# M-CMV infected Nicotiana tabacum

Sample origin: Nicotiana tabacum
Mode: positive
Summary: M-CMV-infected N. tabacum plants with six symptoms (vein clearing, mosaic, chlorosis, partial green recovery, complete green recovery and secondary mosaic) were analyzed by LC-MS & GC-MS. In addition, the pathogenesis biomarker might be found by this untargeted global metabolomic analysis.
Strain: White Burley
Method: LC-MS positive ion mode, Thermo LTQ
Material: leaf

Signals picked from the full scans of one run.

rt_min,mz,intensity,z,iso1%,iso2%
4.30,273.2,1.7e4,-,-,-
4.30,314.3,1.5e4,-,-,-
4.30,294.4,1.4e4,-,-,-
4.30,176.1,1.3e4,-,-,-
4.30,128.0,1.1e4,-,-,-
4.30,514.4,1.0e4,-,-,-
4.30,295.2,3.0e4,-,-,-
4.30,293.9,1.6e4,-,-,-
4.30,177.2,1.3e4,-,-,-
4.31,323.2,1.4e4,-,-,-
4.31,326.3,1.4e4,-,-,-
4.31,441.1,1.2e4,-,-,-
4.31,505.4,1.0e4,-,-,-
4.32,405.3,3.4e4,-,-,-
4.32,226.1,3.1e4,-,-,-
4.32,520.1,2.6e4,-,-,-
4.32,129.0,2.1e4,-,-,-
4.32,406.3,2.1e4,-,-,-
4.32,404.2,1.6e4,-,-,-
4.32,371.4,1.4e4,-,-,-
4.32,282.2,1.3e4,-,-,-
4.32,462.1,1.2e4,-,-,-
4.33,208.1,3.1e4,-,-,-
4.33,390.2,2.8e4,-,-,-
4.33,225.1,2.4e4,-,-,-
4.33,413.4,1.9e4,-,-,-
4.33,389.3,1.7e4,-,-,-
4.33,408.2,1.3e4,1,39,-
4.33,337.2,1.3e4,-,-,-
4.33,856.4,1.1e4,-,-,-
4.34,488.0,4.6e4,1,32,-
4.34,493.3,3.0e4,1,47,-
4.34,300.3,2.6e4,-,-,-
4.34,315.3,2.3e4,-,-,-
4.34,376.2,2.0e4,-,-,-
4.34,243.3,1.5e4,-,-,-
4.34,340.3,1.1e4,-,-,-
4.35,190.1,3.6e4,-,-,-
4.35,381.3,3.2e4,1,37,-
4.35,92.3,3.2e4,-,-,-
4.35,286.3,2.2e4,-,-,-
4.35,189.1,2.0e4,-,-,-
4.35,299.1,1.5e4,-,-,-
4.35,552.1,1.1e4,-,-,-
4.35,334.4,4.8e4,1,29,15
4.35,331.3,2.2e4,-,-,-
4.35,318.3,1.7e4,-,-,-
4.35,578.9,1.4e4,-,-,-
4.35,285.2,1.4e4,-,-,-
4.35,321.2,1.0e4,-,-,-
4.36,330.3,2.9e4,-,-,-
4.36,445.4,1.2e4,-,-,-
4.36,496.6,1.1e4,-,-,-
4.36,686.0,1.1e4,-,-,-
4.37,377.3,4.3e4,1,32,-
4.37,303.4,2.6e4,-,-,-
4.37,355.1,1.5e4,-,-,-
4.37,804.9,1.5e4,1,39,-
4.37,439.3,1.1e4,-,-,-
4.37,812.7,1.1e4,-,-,-
4.37,399.3,1.0e4,-,-,-
4.38,490.4,1.2e4,-,-,-
4.38,422.3,1.1e4,-,-,-
4.39,428.2,2.7e4,-,-,-
4.39,826.3,1.6e4,-,-,-
4.40,427.4,1.1e4,-,-,-
4.41,537.3,1.1e4,-,-,-
4.41,106.9,1.9e4,-,-,-
4.41,790.5,1.2e4,-,-,-
4.42,295.9,3.3e4,-,-,-
4.42,385.3,1.4e4,-,-,-
4.42,396.3,1.4e4,-,-,-
4.42,343.3,1.0e4,-,-,-
4.43,258.1,2.1e4,-,-,-
4.44,502.1,1.1e4,-,-,-
4.44,967.3,2.0e4,1,47,-
4.44,390.3,1.2e4,-,-,-
4.45,829.5,5.8e4,1,52,21
4.45,381.4,1.9e4,-,-,-
4.45,851.4,1.1e4,-,-,-
4.45,448.3,1.1e4,-,-,-
4.45,906.3,1.0e4,-,-,-
4.46,324.1,2.9e4,-,-,-
4.46,379.3,2.9e4,-,-,-
4.46,879.6,1.5e4,-,-,-
4.46,401.5,1.3e4,-,-,-
4.46,477.4,1.3e4,-,-,-
4.46,685.3,1.0e4,-,-,-
4.47,222.1,4.0e4,-,-,-
4.47,346.2,3.2e4,-,-,-
4.47,976.5,2.5e4,1,73,-
4.47,330.3,1.6e4,-,-,-
4.48,953.9,1.7e4,-,-,-
4.48,389.3,1.2e4,-,-,-
4.48,885.3,1.1e4,-,-,-
4.49,328.3,1.6e4,-,-,-
4.49,272.2,1.5e4,-,-,-
4.49,638.3,1.4e4,1,57,-
4.49,350.5,1.1e4,-,-,-
4.50,258.0,2.9e4,-,-,-
